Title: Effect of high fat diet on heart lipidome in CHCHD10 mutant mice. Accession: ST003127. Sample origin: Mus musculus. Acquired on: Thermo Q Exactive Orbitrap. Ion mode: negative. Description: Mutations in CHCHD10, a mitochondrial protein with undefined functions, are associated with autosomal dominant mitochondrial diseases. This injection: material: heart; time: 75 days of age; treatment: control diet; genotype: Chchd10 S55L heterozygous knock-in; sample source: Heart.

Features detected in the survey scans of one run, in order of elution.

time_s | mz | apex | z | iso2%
120 | 336.0913 | 3.3e5 | - | -
120 | 718.0301 | 3.2e5 | - | -
120 | 521.0335 | 3.1e5 | - | -
120 | 411.9928 | 3.1e5 | - | -
120 | 347.1130 | 3.0e5 | - | -
120 | 259.9400 | 3.0e5 | - | -
120 | 431.0913 | 3.0e5 | - | -
120 | 348.1050 | 2.9e5 | - | -
120 | 680.0741 | 2.8e5 | - | -
120 | 576.9611 | 2.8e5 | - | -
120 | 493.9696 | 2.6e5 | - | -
120 | 295.0007 | 2.6e5 | - | -
120 | 451.9461 | 2.6e5 | - | -
120 | 251.0180 | 2.5e5 | - | -
120 | 471.9868 | 2.5e5 | - | -
120 | 456.0029 | 2.5e5 | - | -
120 | 243.9662 | 2.4e5 | - | -
120 | 581.9929 | 2.4e5 | - | -
120 | 491.9802 | 2.3e5 | - | -
120 | 407.0992 | 2.3e5 | - | -
120 | 435.9711 | 2.3e5 | - | -
120 | 557.1361 | 2.2e5 | - | -
120 | 520.0602 | 2.2e5 | - | -
120 | 482.0579 | 2.2e5 | - | -
120 | 346.9337 | 2.2e5 | - | -
120 | 755.9856 | 2.2e5 | - | -
120 | 403.0063 | 2.2e5 | - | -
120 | 581.0183 | 2.2e5 | - | -
120 | 435.1246 | 2.1e5 | - | -
120 | 650.9744 | 2.1e5 | - | -
120 | 330.0699 | 2.1e5 | - | -
120 | 599.0707 | 2.1e5 | - | -
120 | 560.9865 | 2.0e5 | - | -
120 | 630.1208 | 2.0e5 | - | -
120 | 565.0452 | 1.9e5 | - | -
120 | 471.0036 | 1.9e5 | - | -
120 | 410.1274 | 1.8e5 | - | -
120 | 214.0334 | 1.8e5 | - | -
120 | 323.0596 | 1.8e5 | - | -
120 | 386.1321 | 1.8e5 | - | -
120 | 561.0667 | 1.8e5 | - | -
120 | 502.9838 | 1.7e5 | - | -
120 | 446.0840 | 1.7e5 | - | -
120 | 595.0127 | 1.7e5 | - | -
120 | 614.9162 | 1.7e5 | - | -
120 | 471.0712 | 1.6e5 | - | -
120 | 504.0868 | 1.6e5 | - | -
120 | 523.1576 | 1.6e5 | - | -
120 | 666.9479 | 1.5e5 | - | -
120 | 453.0733 | 1.4e5 | - | -
120 | 720.1074 | 1.4e5 | - | -
120 | 368.9625 | 1.3e5 | - | -
120 | 661.0026 | 1.3e5 | - | -
120 | 501.9631 | 1.3e5 | - | -
120 | 288.0836 | 1.2e5 | - | -
120 | 336.0259 | 1.2e5 | - | -
120 | 424.9677 | 1.2e5 | - | -
120 | 613.0169 | 1.2e5 | - | -
120 | 290.0344 | 7.1e4 | - | -
120 | 326.0567 | 5.8e4 | - | -
120 | 553.9325 | 5.3e4 | - | -
121 | 535.1546 | 6.8e5 | 1 | -
121 | 298.0700 | 6.1e5 | - | -
121 | 420.1252 | 6.1e5 | - | -
121 | 289.0679 | 5.3e5 | 1 | -
121 | 452.0830 | 5.3e5 | - | -
121 | 573.1103 | 4.7e5 | - | -
121 | 347.0707 | 4.2e5 | - | -
121 | 498.0321 | 4.1e5 | - | -
121 | 380.0822 | 3.9e5 | - | -
121 | 389.1316 | 3.6e5 | - | -
121 | 451.0988 | 2.9e5 | - | -
121 | 434.9962 | 2.7e5 | - | -
121 | 398.1430 | 2.6e5 | - | -
121 | 242.0795 | 2.6e5 | - | -
121 | 334.0750 | 2.6e5 | - | -
121 | 365.0504 | 2.5e5 | - | -
121 | 236.4781 | 2.3e5 | - | -
121 | 445.0544 | 1.8e5 | - | -
121 | 702.0553 | 1.7e5 | - | -
121 | 225.0617 | 1.5e5 | - | -
121 | 438.0672 | 1.4e5 | - | -
121 | 391.1046 | 1.2e5 | - | -
121 | 667.0571 | 1.1e5 | - | -
121 | 364.0920 | 1.1e5 | - | -
121 | 237.0915 | 1.1e5 | - | -
121 | 724.0373 | 1.1e5 | - | -
122 | 316.0344 | 5.4e5 | - | -
122 | 283.0685 | 4.2e5 | - | -
122 | 372.1052 | 2.8e5 | - | -
122 | 209.0666 | 2.0e5 | - | -
122 | 319.0783 | 1.9e5 | - | -
122 | 302.0663 | 1.9e5 | - | -
122 | 259.0227 | 1.4e5 | - | -
122 | 292.0676 | 1.3e5 | - | -
122 | 660.1695 | 1.3e5 | - | -
122 | 387.0325 | 1.2e5 | - | -
123 | 298.0238 | 6.7e5 | - | -
123 | 265.0193 | 4.5e5 | - | -
123 | 312.0952 | 3.1e5 | - | -
123 | 276.0408 | 2.7e5 | - | -
123 | 302.0524 | 1.6e5 | - | -
123 | 320.0623 | 1.6e5 | - | -
123 | 313.9971 | 1.5e5 | - | -
123 | 282.0283 | 1.3e5 | - | -
123 | 396.1160 | 1.1e5 | - | -
123 | 441.0683 | 1.0e5 | - | -
123 | 273.1456 | 7.9e4 | - | -
123 | 441.0897 | 7.7e4 | - | -
123 | 306.0584 | 6.9e4 | - | -
124 | 208.9859 | 5.5e5 | - | -
124 | 219.0147 | 3.2e5 | 1 | -
124 | 210.9830 | 2.5e5 | - | -
124 | 356.1215 | 1.7e5 | - | -
124 | 248.9247 | 1.5e5 | - | -
124 | 228.0642 | 1.5e5 | - | -
124 | 239.0773 | 1.0e5 | - | -
124 | 250.9224 | 9.3e4 | - | -
124 | 310.1147 | 6.9e4 | - | -
124 | 248.0400 | 6.7e4 | - | -
124 | 362.0510 | 6.3e4 | - | -
124 | 232.9297 | 6.2e4 | - | -
124 | 229.1557 | 5.8e4 | - | -
124 | 312.1303 | 5.3e4 | - | -
124 | 560.0808 | 5.2e4 | - | -
125 | 247.0632 | 3.1e5 | - | -
125 | 357.1059 | 2.9e5 | - | -
125 | 379.0877 | 2.7e5 | - | -
125 | 269.0880 | 2.6e5 | - | -
125 | 258.0500 | 1.8e5 | - | -
125 | 273.0495 | 1.2e5 | - | -
125 | 237.0619 | 1.0e5 | - | -
125 | 276.0776 | 9.1e4 | - | -
125 | 246.0668 | 7.8e4 | - | -
125 | 231.0876 | 7.1e4 | - | -
125 | 390.1158 | 6.8e4 | - | -
125 | 249.0788 | 5.7e4 | - | -
127 | 251.9951 | 5.9e5 | 1 | -
127 | 395.0612 | 4.3e5 | 1 | -
127 | 277.0737 | 3.7e5 | 1 | -
127 | 236.0211 | 3.3e5 | - | -
127 | 366.0504 | 1.1e5 | - | -
127 | 231.0321 | 9.7e4 | - | -
127 | 392.1204 | 9.0e4 | - | -
127 | 418.0927 | 8.5e4 | - | -
127 | 257.0758 | 8.5e4 | - | -
127 | 289.0381 | 6.9e4 | - | -
127 | 342.0880 | 6.3e4 | - | -
127 | 343.1177 | 5.9e4 | - | -
127 | 216.0686 | 5.6e4 | - | -
128 | 201.0382 | 2.0e5 | - | -
128 | 221.0126 | 6.6e4 | - | -
128 | 365.0908 | 6.4e4 | - | -
128 | 364.0711 | 6.2e4 | - | -
128 | 260.0181 | 5.5e4 | - | -
129 | 359.1252 | 1.3e5 | 1 | -
129 | 391.1161 | 9.5e4 | - | -
129 | 331.0846 | 6.7e4 | - | -
130 | 313.0999 | 2.4e5 | 1 | 33
130 | 367.1547 | 1.2e5 | 1 | -
130 | 402.1379 | 1.0e5 | - | -
130 | 279.0724 | 7.3e4 | - | -
131 | 323.0987 | 4.9e5 | 1 | -
131 | 269.0437 | 4.2e5 | 1 | 28
131 | 347.0598 | 2.4e5 | 1 | -
131 | 355.1105 | 1.9e5 | - | -
131 | 233.0669 | 1.1e5 | 1 | -
131 | 409.1655 | 1.0e5 | 1 | -
131 | 444.1486 | 7.0e4 | - | -
131 | 319.1336 | 6.7e4 | - | -
131 | 433.1266 | 5.5e4 | - | -
134 | 298.9434 | 6.8e4 | - | -
134 | 272.0781 | 5.2e4 | - | -
138 | 659.3960 | 6.0e4 | 1 | -
142 | 329.1150 | 1.2e5 | 1 | -
144 | 369.2288 | 1.2e5 | 1 | -
147 | 228.1608 | 5.8e4 | 1 | -
154 | 497.1685 | 5.3e4 | 1 | -
155 | 242.1767 | 6.0e5 | 1 | -
155 | 313.1202 | 1.2e5 | - | -
158 | 447.1353 | 9.6e4 | 1 | -
162 | 329.2341 | 1.2e5 | 1 | -
162 | 353.2341 | 6.7e4 | 1 | -
184 | 469.3656 | 6.9e4 | 1 | -
190 | 581.2419 | 1.3e5 | 1 | 10
197 | 410.2221 | 5.0e5 | 1 | 31
197 | 785.4756 | 2.2e5 | 1 | 35
197 | 499.2605 | 1.3e5 | 1 | -
197 | 464.2772 | 1.3e5 | 1 | 4
197 | 488.2386 | 8.3e4 | 1 | -
197 | 472.2227 | 6.1e4 | 1 | -
207 | 329.0476 | 4.6e5 | 1 | 6
207 | 375.0530 | 1.6e5 | 1 | 8
207 | 392.0435 | 1.1e5 | 1 | -
207 | 365.0241 | 9.6e4 | 1 | 43
212 | 581.2419 | 2.6e5 | 1 | 9
214 | 385.2241 | 5.2e4 | 1 | -
217 | 661.2778 | 8.9e4 | 1 | -
221 | 617.2748 | 7.1e4 | 1 | 9
225 | 431.1847 | 3.4e5 | 1 | 5
225 | 448.1751 | 1.4e5 | 1 | -
225 | 421.1562 | 1.3e5 | 1 | 34
235 | 297.1535 | 5.0e5 | 1 | 5
236 | 265.1484 | 4.2e5 | 1 | 5
249 | 390.2407 | 8.3e4 | 1 | -
255 | 643.2903 | 3.8e5 | 1 | 9
255 | 581.2418 | 7.6e4 | 1 | 4
257 | 590.2510 | 6.5e4 | 1 | -
263 | 586.3155 | 2.1e5 | 1 | -
265 | 817.2348 | 1.3e5 | - | -
265 | 718.2068 | 8.2e4 | - | -
265 | 823.2519 | 5.9e4 | - | -
266 | 739.2483 | 3.4e5 | 1 | 7
266 | 1239.5841 | 2.2e5 | 1 | 32
266 | 755.2638 | 2.1e5 | 1 | 6
266 | 719.2137 | 2.0e5 | 1 | 40
266 | 703.2500 | 1.4e5 | - | -
266 | 771.2384 | 1.1e5 | - | -
266 | 677.2474 | 1.0e5 | 1 | -
266 | 1261.5677 | 1.0e5 | 1 | -
266 | 717.2576 | 6.5e4 | 1 | -
266 | 801.2189 | 6.3e4 | - | -
266 | 869.2049 | 6.0e4 | - | -
267 | 749.2470 | 2.5e5 | 1 | 11
267 | 704.2681 | 2.0e5 | 1 | 6
267 | 787.2013 | 9.5e4 | 1 | 58
267 | 807.2361 | 8.5e4 | 1 | -
267 | 663.2927 | 6.0e4 | - | -
268 | 619.2477 | 1.2e5 | - | -
269 | 544.2683 | 2.1e5 | 1 | -
269 | 239.1653 | 6.3e4 | - | -
270 | 396.1461 | 1.1e5 | 1 | -
272 | 379.1563 | 8.4e4 | 1 | -
273 | 309.1745 | 1.6e5 | 1 | -
273 | 663.2756 | 1.5e5 | 1 | -
273 | 481.2575 | 1.1e5 | 1 | -
273 | 715.2481 | 6.4e4 | - | -
274 | 279.1637 | 1.3e5 | 1 | -
275 | 555.2732 | 1.3e5 | 1 | 7
277 | 520.2685 | 2.4e5 | 1 | -
277 | 498.2632 | 1.5e5 | 1 | 6
278 | 645.3055 | 2.2e5 | 1 | 9
280 | 562.3157 | 2.0e5 | 1 | -
281 | 570.2849 | 7.6e4 | 1 | -
281 | 512.3000 | 7.3e4 | 1 | -
289 | 531.2738 | 1.2e5 | 1 | -
289 | 481.2579 | 6.3e4 | - | -
293 | 353.2009 | 7.3e4 | 1 | -
294 | 317.2125 | 1.9e5 | 1 | -
296 | 460.3283 | 5.4e4 | 1 | -
297 | 575.2607 | 1.3e5 | 1 | -
297 | 474.2628 | 1.0e5 | 1 | -
299 | 271.2280 | 8.3e4 | - | -
299 | 606.3035 | 6.1e4 | 1 | -
300 | 512.2993 | 2.8e5 | 1 | -
300 | 689.2928 | 2.7e5 | 1 | 8
300 | 742.2909 | 1.2e5 | 1 | 17
300 | 706.2838 | 6.6e4 | 1 | -
300 | 764.2807 | 5.7e4 | - | -
301 | 680.3185 | 5.8e5 | 1 | 8
301 | 629.3210 | 3.5e5 | 1 | 9
301 | 664.3028 | 2.8e5 | 1 | 10
301 | 552.3092 | 2.2e5 | 1 | -
301 | 602.3026 | 2.1e5 | 1 | 35
301 | 748.3060 | 1.5e5 | 1 | -
301 | 732.2903 | 1.0e5 | 1 | -
301 | 696.2920 | 9.6e4 | - | -
301 | 397.2265 | 8.1e4 | 1 | -
301 | 1179.6626 | 7.6e4 | 1 | -
301 | 670.2899 | 6.5e4 | 1 | 46
301 | 810.2773 | 6.5e4 | 1 | -
301 | 741.2641 | 6.3e4 | - | -
302 | 485.0689 | 1.8e5 | 1 | 6
302 | 233.1545 | 1.2e5 | 1 | -
302 | 758.2601 | 1.0e5 | 1 | 77
302 | 697.3106 | 8.2e4 | 1 | -
302 | 1188.6373 | 6.4e4 | 1 | -
302 | 548.0649 | 5.6e4 | - | -
303 | 652.3264 | 5.5e4 | 1 | -
304 | 645.3049 | 4.7e5 | 1 | 7
304 | 386.2373 | 1.4e5 | 1 | -
304 | 546.2838 | 8.7e4 | 1 | -
308 | 570.2839 | 3.5e5 | - | -
309 | 410.1619 | 1.1e5 | 1 | -
310 | 653.3021 | 1.4e5 | 1 | -
310 | 393.1718 | 1.2e5 | 1 | -
310 | 575.2604 | 9.1e4 | - | -
312 | 571.2882 | 1.6e5 | - | -
313 | 295.2277 | 6.2e5 | 1 | -
313 | 718.2888 | 1.3e5 | 1 | -
313 | 708.2889 | 9.0e4 | - | -
313 | 728.2412 | 8.7e4 | - | -
313 | 303.2328 | 8.4e4 | 1 | -
314 | 605.3209 | 5.2e5 | 1 | 4
314 | 609.2564 | 5.1e5 | 1 | -
314 | 528.3089 | 3.9e5 | 1 | -
314 | 578.3017 | 3.3e5 | 1 | 34
314 | 622.2554 | 3.3e5 | 1 | -
314 | 660.2533 | 2.9e5 | 1 | -
314 | 640.3018 | 2.8e5 | 1 | -
314 | 450.2627 | 2.8e5 | 1 | -
314 | 644.2367 | 2.4e5 | 1 | -
314 | 608.2383 | 2.2e5 | - | -
314 | 724.3056 | 1.8e5 | 1 | -
314 | 722.2233 | 1.5e5 | 1 | -
314 | 672.2079 | 1.5e5 | 1 | 32
314 | 582.2364 | 1.5e5 | - | -
314 | 1131.6632 | 1.4e5 | 1 | -
314 | 672.2915 | 1.4e5 | - | -
314 | 1135.5972 | 1.4e5 | 1 | -
314 | 1091.6104 | 1.3e5 | 1 | -
314 | 734.2608 | 1.3e5 | 1 | 59
314 | 327.2328 | 8.0e4 | - | -
314 | 665.2060 | 7.6e4 | - | -
314 | 625.2304 | 6.7e4 | - | -
314 | 669.2034 | 6.3e4 | - | -
314 | 740.2788 | 5.5e4 | - | -
314 | 424.2472 | 5.4e4 | - | -
314 | 692.1916 | 5.2e4 | - | -
315 | 1049.5640 | 5.7e5 | 1 | 22
315 | 654.2362 | 2.6e5 | 1 | -
315 | 1071.5451 | 2.3e5 | 1 | -
315 | 624.2021 | 1.6e5 | 1 | -
315 | 323.1896 | 1.4e5 | 1 | 17
315 | 850.4705 | 1.2e5 | - | -
315 | 670.2087 | 1.1e5 | - | -
315 | 738.1971 | 1.0e5 | - | -
315 | 327.1800 | 9.7e4 | 1 | -
315 | 786.2757 | 9.3e4 | - | -
315 | 676.2259 | 9.2e4 | - | -
315 | 478.2935 | 8.0e4 | - | -
315 | 872.4502 | 7.4e4 | 1 | -
315 | 673.3083 | 7.2e4 | - | -
315 | 584.2347 | 7.0e4 | - | -
315 | 1017.5940 | 7.0e4 | - | -
315 | 677.2428 | 6.9e4 | - | -
315 | 640.3269 | 6.1e4 | - | -
315 | 646.2886 | 5.8e4 | - | -
316 | 297.2433 | 2.3e5 | 1 | -
316 | 486.3435 | 1.8e5 | 1 | -
316 | 319.2276 | 1.0e5 | - | -
316 | 650.2238 | 6.2e4 | - | -
316 | 606.3020 | 6.0e4 | - | -
316 | 628.3253 | 5.3e4 | - | -
319 | 1175.6463 | 6.6e4 | - | -
319 | 207.1388 | 5.9e4 | - | -
319 | 1128.5833 | 5.4e4 | - | -
320 | 343.2276 | 4.5e5 | 1 | -
320 | 694.2887 | 3.4e5 | 1 | -
320 | 649.3097 | 2.1e5 | - | -
320 | 279.2327 | 2.1e5 | - | -
320 | 1107.6624 | 2.0e5 | 1 | -
320 | 762.2755 | 1.6e5 | 1 | -
320 | 689.2917 | 1.4e5 | - | -
320 | 716.2797 | 1.3e5 | - | -
320 | 1111.5977 | 1.2e5 | 1 | -
320 | 665.3778 | 8.4e4 | - | -
320 | 624.2869 | 6.2e4 | - | -
320 | 702.3108 | 6.1e4 | - | -
321 | 267.0733 | 5.2e5 | - | -
321 | 1151.6501 | 4.0e5 | 1 | -
321 | 648.2920 | 3.6e5 | - | -
321 | 390.8701 | 2.8e5 | - | -
321 | 1100.6532 | 2.2e5 | 1 | -
321 | 1140.6366 | 1.8e5 | 1 | -
321 | 249.9779 | 1.7e5 | - | -
321 | 235.9258 | 1.6e5 | - | -
321 | 709.2555 | 1.3e5 | - | -
321 | 1135.6326 | 1.2e5 | - | -
321 | 362.8752 | 9.4e4 | - | -
321 | 751.2639 | 9.2e4 | 1 | -
321 | 608.3571 | 8.8e4 | - | -
322 | 533.2882 | 5.0e5 | 1 | -
322 | 700.3052 | 4.2e5 | - | -
322 | 712.2617 | 2.8e5 | 1 | 27
322 | 684.2892 | 2.2e5 | 1 | -
322 | 710.2606 | 2.0e5 | 1 | -
322 | 1073.6332 | 1.8e5 | - | -
322 | 826.5605 | 1.7e5 | - | -
322 | 844.5157 | 1.7e5 | 1 | -
322 | 885.5502 | 1.6e5 | 1 | -
322 | 241.1808 | 1.4e5 | - | -
322 | 778.2491 | 1.2e5 | - | -
322 | 1219.6376 | 1.2e5 | - | -
322 | 608.3204 | 1.1e5 | - | -
322 | 1168.6332 | 1.1e5 | - | -
322 | 762.5078 | 8.1e4 | - | -
322 | 1562.9366 | 6.9e4 | 1 | -
323 | 1043.6107 | 6.5e5 | 1 | 23
323 | 616.3021 | 6.1e5 | 1 | 4
323 | 557.2872 | 4.9e5 | 1 | -
323 | 291.1602 | 7.0e4 | - | -
323 | 564.6877 | 6.7e4 | - | -
323 | 406.2342 | 6.1e4 | - | -
323 | 830.2638 | 5.7e4 | - | -
324 | 303.2328 | 9.6e4 | - | -
326 | 1087.5981 | 1.6e5 | 1 | -
326 | 433.2357 | 1.6e5 | 1 | -
326 | 654.3408 | 1.5e5 | 1 | -
326 | 1155.5858 | 6.9e4 | - | -
